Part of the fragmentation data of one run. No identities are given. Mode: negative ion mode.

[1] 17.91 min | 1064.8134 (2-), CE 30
112.9855; 999,
173.4834; 658,
173.4930; 440,
180.9730; 207,
248.9604; 758,
316.9473; 794,
384.9363; 455,
452.9242; 238,
520.9112; 155,
588.8973; 114

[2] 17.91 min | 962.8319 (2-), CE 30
112.9854; 999,
173.4840; 451,
173.4932; 202,
180.9728; 253,
248.9607; 853,
316.9470; 423,
384.9359; 236,
452.9233; 275,
520.9101; 166,
1806.5920; 123

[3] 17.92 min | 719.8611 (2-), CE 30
102.9566; 191,
112.9854; 999,
173.4902; 728,
180.9727; 239,
238.9315; 487,
248.9605; 769,
306.9189; 350,
316.9479; 340,
374.9070; 223,
442.8940; 212

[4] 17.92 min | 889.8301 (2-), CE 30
112.9852; 892,
148.8879; 265,
173.4838; 483,
173.4923; 384,
180.9726; 325,
248.9604; 999,
316.9486; 481,
374.9071; 291,
409.6559; 274,
442.8919; 277

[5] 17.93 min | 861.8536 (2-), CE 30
112.9854; 807,
173.4889; 558,
180.9730; 332,
248.9606; 999,
249.9640; 213,
316.9474; 846,
317.9519; 276,
384.9357; 302,
385.9388; 122,
452.9236; 229

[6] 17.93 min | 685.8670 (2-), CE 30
102.9568; 191,
112.9855; 999,
173.4874; 617,
180.9733; 262,
238.9316; 656,
248.9603; 870,
306.9190; 511,
316.9475; 527,
374.9081; 207,
384.9357; 123

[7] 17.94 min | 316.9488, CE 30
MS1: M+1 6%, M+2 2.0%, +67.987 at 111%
112.9851; 999

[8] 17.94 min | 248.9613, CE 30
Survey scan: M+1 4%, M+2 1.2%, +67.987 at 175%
84.9905; 11,
112.9853; 999,
173.4920; 12

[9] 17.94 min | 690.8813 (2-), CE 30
112.9855; 832,
173.4898; 96,
180.9730; 307,
248.9605; 999,
316.9479; 611,
384.9354; 314,
418.8293; 31,
452.9223; 123,
520.9103; 56,
588.9004; 23

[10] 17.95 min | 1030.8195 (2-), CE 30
112.9854; 955,
173.4850; 993,
173.4943; 291,
180.9731; 354,
248.9601; 999,
316.9479; 453,
384.9348; 294,
406.4720; 151,
940.3750; 161,
1999.6681; 182

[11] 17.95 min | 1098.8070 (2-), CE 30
111.7006; 106,
112.9855; 591,
142.5909; 113,
173.4884; 999,
248.9598; 385,
281.9658; 110,
316.9475; 165,
384.9357; 110,
623.7198; 124,
982.1994; 128

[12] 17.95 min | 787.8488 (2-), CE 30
112.9856; 628,
173.4847; 999,
173.4941; 247,
180.9732; 304,
238.9324; 267,
248.9605; 555,
306.9201; 233,
316.9491; 333,
374.9073; 153,
384.9374; 192

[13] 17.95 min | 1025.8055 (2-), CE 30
112.9852; 394,
152.4669; 112,
173.4895; 999,
180.9734; 149,
238.9320; 117,
248.9601; 171,
406.3636; 111,
406.4022; 124,
537.4788; 129,
910.5784; 112

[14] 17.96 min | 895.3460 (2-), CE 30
112.9855; 999,
173.4872; 332,
180.9732; 331,
248.9604; 841,
316.9481; 619,
384.9348; 350,
452.9239; 269,
520.9087; 171,
588.8979; 104,
656.8854; 86

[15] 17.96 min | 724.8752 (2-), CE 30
112.9854; 412,
173.4821; 15,
173.4919; 23,
180.9729; 250,
248.9605; 999,
316.9478; 612,
384.9354; 143,
452.9231; 44,
520.9100; 14

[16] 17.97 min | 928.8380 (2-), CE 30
112.9855; 475,
173.4900; 267,
180.9731; 200,
248.9606; 999,
316.9479; 952,
316.9692; 56,
384.9352; 443,
452.9235; 211,
520.9114; 92,
588.8975; 67

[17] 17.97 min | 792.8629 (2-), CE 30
112.9854; 419,
173.4909; 26,
180.9728; 197,
248.9604; 999,
316.9478; 726,
384.9352; 271,
452.9225; 89,
520.9116; 40,
1365.1520; 12

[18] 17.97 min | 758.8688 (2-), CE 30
112.9854; 828,
173.4866; 239,
180.9730; 278,
248.9604; 999,
316.9478; 734,
316.9688; 45,
384.9351; 382,
418.8308; 110,
452.9222; 235,
520.9107; 96

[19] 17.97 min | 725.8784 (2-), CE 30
112.9854; 647,
173.4905; 214,
180.9729; 305,
181.9762; 95,
248.9605; 999,
249.9638; 352,
316.9478; 559,
317.9512; 251,
384.9358; 177,
385.9399; 80

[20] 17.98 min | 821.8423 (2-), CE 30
112.9854; 789,
173.4853; 999,
173.4946; 258,
180.9729; 185,
238.9317; 250,
248.9605; 484,
306.9189; 163,
316.9476; 426,
384.9358; 177,
510.8834; 184

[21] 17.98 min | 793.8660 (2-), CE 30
112.9855; 727,
173.4889; 564,
180.9729; 274,
248.9605; 999,
249.9641; 251,
316.9477; 673,
317.9514; 231,
384.9347; 263,
385.9386; 143,
453.9247; 82

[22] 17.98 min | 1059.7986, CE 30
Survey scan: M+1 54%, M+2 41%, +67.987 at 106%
95.1252; 179,
112.9854; 999,
140.1124; 207,
248.9604; 356,
338.2597; 206,
370.0442; 243,
444.2011; 224

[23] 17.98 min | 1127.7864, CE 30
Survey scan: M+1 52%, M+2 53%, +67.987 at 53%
112.9853; 999,
248.9602; 585,
286.3597; 465,
407.4341; 445,
407.4667; 527,
525.6747; 448,
533.9351; 464,
616.4227; 481,
762.2953; 459,
776.4792; 504

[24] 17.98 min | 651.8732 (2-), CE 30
102.9564; 190,
112.9854; 651,
173.4889; 999,
180.9731; 159,
238.9316; 523,
248.9606; 663,
306.9187; 329,
316.9481; 283,
374.9060; 195,
442.8943; 126

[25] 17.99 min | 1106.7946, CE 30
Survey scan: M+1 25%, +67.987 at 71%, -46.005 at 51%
107.9406; 270,
112.9853; 999,
133.0992; 267,
137.1411; 274,
180.9728; 427,
202.9646; 255,
406.9507; 303,
548.0500; 287,
800.0881; 279,
963.4860; 278

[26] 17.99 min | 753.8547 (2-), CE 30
102.9563; 171,
112.9855; 827,
173.4864; 999,
180.9728; 292,
238.9314; 315,
248.9608; 663,
306.9193; 300,
316.9477; 331,
384.9345; 260,
442.8930; 175

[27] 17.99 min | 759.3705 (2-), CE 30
112.9855; 929,
148.8304; 93,
173.4867; 76,
180.9729; 304,
248.9605; 999,
316.9478; 764,
384.9353; 365,
452.9236; 227,
520.9100; 140,
588.8972; 62

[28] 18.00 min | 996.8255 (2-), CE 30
112.9854; 699,
173.4826; 144,
173.4916; 305,
180.9727; 215,
248.9604; 955,
316.9480; 999,
384.9347; 559,
452.9236; 318,
520.9092; 117,
1090.9520; 68

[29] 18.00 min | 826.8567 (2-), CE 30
112.9854; 999,
173.4878; 392,
180.9731; 300,
248.9605; 987,
279.2325; 406,
316.9480; 767,
384.9357; 363,
418.8318; 137,
452.9221; 285,
520.9120; 186

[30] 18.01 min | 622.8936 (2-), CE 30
97.4648; 19,
112.9854; 833,
173.4891; 222,
180.9730; 340,
248.9604; 999,
316.9477; 549,
350.8434; 60,
384.9352; 207,
418.8298; 70,
452.9236; 59

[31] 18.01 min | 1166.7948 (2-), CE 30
90.6495; 207,
112.9856; 625,
173.4861; 999,
248.9610; 435,
316.9481; 276,
989.8323; 204,
1160.1954; 209,
1240.9161; 240,
1401.7422; 200,
1793.7838; 209

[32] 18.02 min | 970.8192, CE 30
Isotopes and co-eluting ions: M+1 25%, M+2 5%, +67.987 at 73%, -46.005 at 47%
112.9854; 999,
153.8470; 167,
177.1405; 192,
248.9606; 582,
302.7853; 199,
316.9482; 414,
346.6717; 186,
397.7798; 190,
426.2133; 179,
867.3975; 191

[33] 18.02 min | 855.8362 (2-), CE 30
112.9855; 699,
173.4818; 457,
173.4913; 999,
180.9726; 300,
248.9601; 594,
306.9186; 290,
316.9489; 253,
384.9353; 187,
1043.1920; 196,
1435.7848; 166

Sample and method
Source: Helicoverpa armigera
Instrument: Thermo Fusion Tribrid Orbitrap
Preparation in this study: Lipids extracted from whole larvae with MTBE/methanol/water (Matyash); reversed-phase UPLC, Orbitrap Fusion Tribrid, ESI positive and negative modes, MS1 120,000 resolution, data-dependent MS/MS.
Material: whole larvae
Treatment: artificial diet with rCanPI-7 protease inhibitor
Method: negative mode
Time: late response (48 h)
Medium: artificial diet
Project: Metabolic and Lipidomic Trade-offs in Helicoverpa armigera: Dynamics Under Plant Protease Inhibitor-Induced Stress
